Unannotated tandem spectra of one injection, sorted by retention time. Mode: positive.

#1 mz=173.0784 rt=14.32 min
|mass/charge|I(rel) %|
|---:|---:|
|173.0789|100|
|160.1073|10|
|135.0983|6|
|146.0848|6|
|157.0873|5|
|160.0897|5|

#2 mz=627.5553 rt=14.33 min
|mass/charge|I(rel) %|
|---:|---:|
|150.1271|100|
|321.2409|52|
|309.2765|50|
|624.5543|26|
|136.1118|25|
|310.3080|25|
|206.1043|22|
|625.5275|21|
|310.2833|20|
|341.2017|18|
|226.9491|17|
|135.1124|17|
|265.2595|14|
|151.1302|13|
|358.1158|12|
|270.9799|12|
|311.2959|12|
|340.1956|12|
|281.1537|11|
|413.3329|11|
|424.2640|11|
|625.6340|11|
|240.2679|11|
|325.1753|11|
|587.2089|11|
|507.3056|11|
|363.9353|10|
|537.4507|10|
|611.4564|10|
|327.2901|10|
|339.1695|10|
|250.1590|10|
|320.0115|10|
|422.8737|9|
|625.3134|9|
|625.7441|9|

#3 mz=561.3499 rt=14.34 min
|mass/charge|I(rel) %|
|---:|---:|
|561.3484|100|
|310.3059|79|
|150.1268|78|
|374.2306|58|
|372.2323|49|
|311.3092|35|
|559.4901|35|
|558.4959|33|
|559.3746|28|
|167.9919|21|
|136.1171|17|
|517.4546|16|
|523.2337|15|
|310.3774|14|
|559.4305|14|
|134.9980|14|
|318.2798|14|
|356.8549|14|
|524.4066|14|
|202.0246|14|
|457.3552|13|
|478.5350|13|
|156.1421|13|
|521.3998|13|
|274.1358|13|
|342.1703|13|
|394.4042|13|
|217.1043|12|
|222.0398|12|
|302.1466|12|
|521.3680|12|
|270.0585|12|
|506.3957|12|
|558.3799|12|
|326.2072|11|
|224.0531|11|

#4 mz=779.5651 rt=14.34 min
|mass/charge|I(rel) %|
|---:|---:|
|779.5596|100|
|418.1238|38|
|150.1247|26|
|342.1871|24|
|523.3220|19|
|119.0882|15|
|775.5847|15|
|777.5284|14|
|497.3149|14|
|738.9963|14|
|213.1040|13|
|145.0457|13|
|235.0978|12|
|343.1847|12|
|777.5834|12|
|226.9473|11|
|776.5648|11|
|318.2053|10|
|424.4195|10|
|548.4406|10|
|206.1042|10|
|524.3860|10|
|641.8235|10|
|236.0967|10|
|499.3221|10|
|97.0265|10|
|217.1025|10|
|336.2544|10|
|479.2361|10|
|540.4257|10|
|691.9706|10|
|617.5092|10|
|227.9545|9|
|736.5853|9|
|172.1172|9|
|492.3999|9|

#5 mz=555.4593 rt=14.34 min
|mass/charge|I(rel) %|
|---:|---:|
|555.4556|100|
|485.3620|31|
|553.4517|20|
|553.5486|15|
|513.4119|14|
|515.4222|14|
|552.5486|13|
|553.3918|13|
|129.9837|13|
|178.1589|12|
|421.9039|12|
|216.9218|12|
|526.4115|11|
|218.9169|11|
|254.2834|10|
|516.5106|10|
|212.2058|10|
|552.7883|10|
|158.9610|9|
|422.8670|9|
|486.3552|8|
|536.5418|8|
|333.9738|8|
|517.4418|8|
|217.1013|8|
|282.9440|8|
|514.4152|8|
|135.0026|8|
|537.4042|8|
|204.0834|8|
|218.0966|8|
|253.2531|8|
|365.1244|8|
|151.0599|7|
|223.1454|7|
|259.1585|7|

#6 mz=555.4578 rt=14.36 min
|mass/charge|I(rel) %|
|---:|---:|
|555.4562|100|
|352.8965|11|
|516.5077|9|
|491.4376|9|
|553.4435|9|
|553.5507|9|
|553.3499|8|
|290.1906|7|
|231.1748|7|
|514.4111|7|
|485.4777|7|
|514.3542|7|
|420.8834|7|
|510.5017|7|
|172.1224|6|
|226.9521|6|
|297.2096|6|
|150.1296|6|
|512.9824|6|
|494.4600|6|
|213.1723|6|
|508.2694|6|
|449.3633|6|
|516.4234|6|
|546.9827|6|
|239.0722|6|
|485.3776|6|
|552.3718|6|
|512.4026|5|
|514.1370|5|
|517.5079|5|
|552.6088|5|
|537.5241|5|
|216.9166|5|
|485.3418|5|
|265.9728|5|

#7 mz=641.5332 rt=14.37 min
|mass/charge|I(rel) %|
|---:|---:|
|641.5302|100|
|150.1281|80|
|151.1292|21|
|310.3149|21|
|599.4761|20|
|639.5014|16|
|639.4001|16|
|136.1106|15|
|400.2534|14|
|598.4800|14|
|227.1978|12|
|174.1125|12|
|601.4874|12|
|166.9837|12|
|340.2126|12|
|599.3707|12|
|600.4800|11|
|200.1619|11|
|328.3169|10|
|617.9048|10|
|398.2570|10|
|595.5792|10|
|217.0984|10|
|403.3152|10|
|445.3140|10|
|392.2885|9|
|437.1788|9|
|521.4461|9|
|601.5409|9|
|597.4559|9|
|114.0369|9|
|265.9598|9|
|357.2097|9|
|506.4328|9|
|311.1868|9|
|435.9231|9|

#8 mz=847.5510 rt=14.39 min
|mass/charge|I(rel) %|
|---:|---:|
|779.5600|100|
|780.5653|58|
|781.5703|26|
|150.1262|15|
|455.1321|15|
|523.3271|13|
|847.5532|12|
|327.2245|11|
|524.3260|9|
|218.9233|9|
|782.5627|9|
|447.9261|8|
|302.2090|7|
|339.2757|7|
|844.5875|7|
|398.1919|7|
|422.1881|7|
|427.2328|7|
|497.3178|7|
|471.1007|7|
|158.9585|7|
|226.9503|7|
|498.3000|7|
|313.2772|7|
|844.0623|7|
|107.0841|6|
|294.9462|6|
|579.8965|6|
|713.3943|6|
|843.5529|6|
|169.1381|6|
|185.0394|6|
|495.5938|6|
|845.7112|6|
|340.2882|6|
|551.3483|6|

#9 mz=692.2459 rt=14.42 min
|mass/charge|I(rel) %|
|---:|---:|
|692.2500|100|
|150.1266|96|
|226.9503|39|
|216.9258|24|
|558.8575|24|
|370.1267|21|
|690.5267|20|
|420.8916|19|
|554.8401|19|
|189.1345|19|
|219.1472|18|
|135.0027|17|
|136.1149|17|
|352.9111|17|
|629.5107|16|
|648.5117|16|
|689.6290|15|
|158.9648|15|
|690.4703|15|
|690.5743|15|
|282.2751|15|
|372.1093|15|
|151.1334|15|
|253.0347|15|
|306.1799|15|
|327.2506|15|
|237.0979|14|
|312.2517|14|
|643.4586|14|
|190.9453|14|
|608.0213|14|
|688.6768|14|
|257.1287|14|
|423.9484|14|
|458.1602|14|
|647.0023|14|

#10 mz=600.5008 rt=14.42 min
|mass/charge|I(rel) %|
|---:|---:|
|150.1277|100|
|136.1140|32|
|557.4649|26|
|598.4388|24|
|151.1329|24|
|226.9525|23|
|597.5267|19|
|598.4807|18|
|362.9198|18|
|598.5331|15|
|149.1338|15|
|243.9404|15|
|137.1175|14|
|174.0023|14|
|291.2224|14|
|532.4610|14|
|285.1815|14|
|463.4191|14|
|597.4370|14|
|579.4749|13|
|239.0632|13|
|329.9564|13|
|349.2716|13|
|216.9315|12|
|270.9779|12|
|349.3013|12|
|406.9808|12|
|579.5132|12|
|313.3287|12|
|472.9011|12|
|539.0159|12|
|556.4698|12|
|135.0050|12|
|265.2595|12|
|360.1939|12|
|597.2469|11|

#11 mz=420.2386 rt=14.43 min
|mass/charge|I(rel) %|
|---:|---:|
|420.2392|100|
|167.9940|87|
|166.9855|12|
|226.9541|12|
|200.9513|11|
|168.9920|9|
|216.9226|8|
|109.0101|7|
|169.9887|7|
|336.2840|7|
|109.0974|7|
|163.1470|7|
|267.2080|6|
|135.0166|6|
|418.3370|6|
|137.0383|6|
|259.2041|6|
|181.1011|6|
|321.0663|6|
|403.3237|5|
|135.1138|5|
|416.1986|5|
|289.1985|5|
|415.9551|5|
|349.2948|5|
|136.0244|5|
|209.1211|5|
|256.9087|5|
|145.9646|5|
|189.1620|4|
|372.1902|4|
|137.0080|4|
|404.6837|4|
|124.0162|4|
|188.0496|4|
|294.9704|4|

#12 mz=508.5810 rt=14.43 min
|mass/charge|I(rel) %|
|---:|---:|
|508.5804|100|
|506.4461|16|
|200.1838|10|
|505.4336|8|
|467.3319|8|
|319.2609|7|
|469.3465|7|
|370.9395|5|
|226.9492|5|
|257.2916|5|
|253.0982|5|
|372.9777|5|
|470.3697|5|
|219.2092|5|
|282.3154|5|
|462.5030|4|
|467.3822|4|
|107.9633|4|
|216.9297|4|
|256.2647|4|
|199.1793|4|
|254.2837|4|
|433.2932|4|
|443.3345|4|
|265.2628|4|
|258.9991|4|
|506.3669|4|
|341.3172|4|
|271.3243|4|
|314.2914|3|
|439.8717|3|
|483.9842|3|
|504.9418|3|
|284.3320|3|
|375.9315|3|
|442.4173|3|

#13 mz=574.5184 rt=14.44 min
|mass/charge|I(rel) %|
|---:|---:|
|150.1272|100|
|572.5189|34|
|572.4904|25|
|151.1301|23|
|440.9576|20|
|509.3605|17|
|301.2102|16|
|508.3822|16|
|259.0920|16|
|254.0616|14|
|136.1118|14|
|559.4659|14|
|566.8194|14|
|170.0013|13|
|265.9602|13|
|253.2660|13|
|539.3351|13|
|311.0011|12|
|325.2652|12|
|193.0107|12|
|283.1989|12|
|322.2871|12|
|400.1724|12|
|505.4384|12|
|533.3617|12|
|557.4874|12|
|167.9936|12|
|202.9906|12|
|504.3234|12|
|572.4304|12|
|162.0397|11|
|246.1837|11|
|439.8884|11|
|218.9160|11|
|268.1490|11|
|533.4583|11|

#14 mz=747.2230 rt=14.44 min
|mass/charge|I(rel) %|
|---:|---:|
|745.5693|100|
|150.1261|54|
|709.3799|31|
|172.1140|31|
|747.2256|28|
|135.0027|23|
|173.1169|20|
|151.1288|18|
|474.9451|17|
|139.0633|16|
|512.1630|15|
|540.8874|15|
|217.0987|14|
|464.9766|14|
|123.1158|14|
|328.9379|14|
|135.1033|14|
|184.1969|14|
|156.1409|13|
|155.0585|13|
|345.1794|13|
|362.9247|13|
|480.1957|13|
|116.0537|13|
|543.2059|13|
|551.5030|13|
|481.3564|13|
|537.2849|13|
|119.0688|12|
|250.1119|12|
|443.9088|12|
|254.0521|12|
|266.0446|12|
|281.9042|12|
|134.0955|12|
|451.2263|12|

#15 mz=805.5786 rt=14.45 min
|mass/charge|I(rel) %|
|---:|---:|
|805.5754|100|
|172.1158|39|
|175.1173|36|
|150.1273|32|
|226.9500|29|
|803.5594|23|
|775.5290|21|
|173.0778|19|
|183.0669|19|
|279.9029|19|
|200.9598|18|
|337.9210|18|
|524.3093|18|
|398.2440|17|
|136.0012|17|
|531.8369|16|
|599.1036|16|
|504.2936|16|
|802.2870|16|
|158.9888|16|
|166.1620|16|
|261.1334|16|
|265.9765|16|
|625.4979|16|
|202.9877|15|
|364.9081|15|
|735.5259|15|
|532.9850|15|
|551.9003|15|
|573.2735|15|
|736.8779|15|
|803.2990|15|
|216.9261|14|
|523.3237|14|
|604.2293|14|
|670.9211|14|

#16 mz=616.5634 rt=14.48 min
|mass/charge|I(rel) %|
|---:|---:|
|616.5634|100|
|150.1266|100|
|614.5753|29|
|613.4570|17|
|614.4954|14|
|136.1124|13|
|614.5445|13|
|251.1198|9|
|569.4767|8|
|135.1051|8|
|312.3169|8|
|161.1111|8|
|582.4440|8|
|226.9570|8|
|243.9528|8|
|577.2252|7|
|614.3482|7|
|314.0335|7|
|327.1857|7|
|361.2748|7|
|475.9917|7|
|613.5637|7|
|197.9802|7|
|289.2523|7|
|290.9404|7|
|344.2462|7|
|598.4846|7|
|177.0450|7|
|613.6924|7|
|158.9585|6|
|343.2204|6|
|481.8906|6|
|528.1528|6|
|534.8055|6|
|151.0673|6|
|227.9575|6|

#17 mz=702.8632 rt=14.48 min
|mass/charge|I(rel) %|
|---:|---:|
|150.1283|100|
|226.9503|73|
|430.9127|45|
|158.9656|36|
|566.8781|21|
|563.5433|18|
|633.5035|17|
|216.9255|16|
|135.1021|16|
|294.2732|16|
|98.1077|15|
|136.1172|14|
|156.1383|14|
|165.1552|14|
|151.1277|13|
|184.0721|13|
|169.0475|13|
|134.0931|13|
|658.3452|12|
|700.6454|12|
|190.1677|12|
|226.8741|12|
|338.9605|12|
|362.9276|12|
|395.1517|12|
|401.0364|12|
|498.8997|12|
|699.6511|12|
|401.2277|12|
|524.8056|12|
|240.1937|11|
|610.9297|11|
|617.4945|11|
|231.0690|11|
|700.6042|11|
|662.4110|11|

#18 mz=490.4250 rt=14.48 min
|mass/charge|I(rel) %|
|---:|---:|
|490.4269|100|
|216.9225|84|
|226.9493|56|
|167.9934|41|
|488.4289|34|
|487.4002|31|
|270.3146|30|
|116.0571|23|
|150.1306|22|
|218.9292|22|
|323.2701|22|
|158.9598|21|
|460.3266|21|
|298.2674|21|
|448.3649|20|
|227.1709|20|
|306.2286|20|
|451.2791|19|
|370.9737|19|
|151.1284|18|
|172.1199|18|
|242.2430|18|
|425.0594|18|
|270.9718|17|
|488.5303|17|
|352.8889|17|
|185.0323|16|
|184.1643|16|
|217.1131|16|
|324.3309|16|
|336.9373|16|
|374.2390|15|
|488.3016|15|
|464.3548|15|
|255.1697|14|
|447.3618|14|

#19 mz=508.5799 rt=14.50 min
|mass/charge|I(rel) %|
|---:|---:|
|508.5800|100|
|282.2817|26|
|254.2455|24|
|300.2900|12|
|244.2274|10|
|272.2586|8|
|283.2777|7|
|310.3107|6|
|255.2316|6|
|506.3421|6|
|505.4433|6|
|256.2645|6|
|467.3473|5|
|325.2806|5|
|371.0158|5|
|506.4709|5|
|282.3185|4|
|256.3035|4|
|295.9690|4|
|297.3161|4|
|506.4132|4|
|135.1183|4|
|216.9233|4|
|226.2151|4|
|469.3371|4|
|270.9686|4|
|492.5591|4|
|506.3717|4|
|352.8998|4|
|487.3653|4|
|301.2910|4|
|329.3167|4|
|468.2771|4|
|273.2535|3|
|291.1306|3|
|505.5542|3|

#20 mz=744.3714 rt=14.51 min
|mass/charge|I(rel) %|
|---:|---:|
|150.1274|100|
|384.1458|60|
|744.3691|55|
|385.1381|27|
|200.9568|24|
|156.1358|21|
|270.9736|21|
|135.0026|21|
|226.9504|20|
|474.9475|19|
|163.1510|16|
|352.1773|16|
|136.1102|16|
|386.1399|15|
|472.8985|14|
|137.1198|14|
|151.1309|13|
|608.8704|13|
|137.0801|13|
|176.0639|13|
|203.0698|13|
|742.5396|12|
|141.9886|12|
|741.5590|12|
|202.9592|12|
|321.2693|12|
|387.1498|12|
|241.2188|12|
|376.3171|12|
|157.1371|12|
|108.0873|11|
|173.1266|11|
|375.1500|11|
|325.2195|11|
|498.9310|11|
|603.5388|11|

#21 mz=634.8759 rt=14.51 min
|mass/charge|I(rel) %|
|---:|---:|
|150.1266|100|
|226.9526|66|
|362.9256|38|
|430.9129|32|
|135.1019|31|
|158.9655|28|
|495.4470|22|
|323.2557|19|
|596.4949|18|
|496.4421|17|
|471.3096|15|
|631.5809|14|
|136.1102|14|
|218.1113|14|
|500.9156|14|
|207.2057|13|
|140.1473|13|
|270.9751|13|
|318.0066|13|
|219.2120|13|
|633.1158|13|
|158.9962|12|
|294.9483|12|
|597.4592|12|
|151.1279|12|
|514.7330|12|
|597.5258|12|
|632.4500|12|
|135.0003|12|
|396.3909|12|
|518.5509|12|
|431.0463|12|
|632.8404|12|
|358.3680|11|
|400.2277|11|
|593.3979|11|

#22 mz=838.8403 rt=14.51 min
|mass/charge|I(rel) %|
|---:|---:|
|226.9517|100|
|158.9657|26|
|702.8607|21|
|796.4557|20|
|566.8970|19|
|835.6484|17|
|150.1263|17|
|294.9428|15|
|362.9302|15|
|430.9103|14|
|770.8544|14|
|794.4699|14|
|242.9187|11|
|299.1927|11|
|401.9376|11|
|217.1042|11|
|836.6635|11|
|266.0476|11|
|459.8869|11|
|776.6002|11|
|215.9476|10|
|564.9503|10|
|634.8703|10|
|120.9698|9|
|586.5144|9|
|311.2922|9|
|636.4402|9|
|838.8494|9|
|779.5682|9|
|151.1332|8|
|293.8705|8|
|585.4497|8|
|652.6079|8|
|770.9184|8|
|774.5359|8|
|236.0662|8|

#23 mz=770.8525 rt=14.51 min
|mass/charge|I(rel) %|
|---:|---:|
|226.9479|100|
|362.9201|65|
|150.1283|32|
|768.5401|30|
|430.9164|28|
|634.8496|21|
|726.5090|17|
|768.5989|17|
|702.8664|17|
|767.5685|17|
|151.1313|16|
|228.9592|15|
|619.3653|15|
|378.9004|15|
|342.3140|14|
|167.9780|14|
|309.9909|14|
|319.1433|14|
|286.0189|13|
|172.1120|13|
|184.0752|13|
|164.0090|13|
|200.9540|12|
|283.2897|12|
|315.0148|12|
|566.8879|12|
|622.8571|12|
|135.0026|12|
|158.9674|12|
|634.8899|12|
|498.9092|12|
|768.2794|12|
|227.0000|11|
|265.9599|11|
|348.1454|11|
|518.3923|11|

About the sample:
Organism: Veillonella sp. 6127
Instrument: maXis
Material: biofilm extract
Title: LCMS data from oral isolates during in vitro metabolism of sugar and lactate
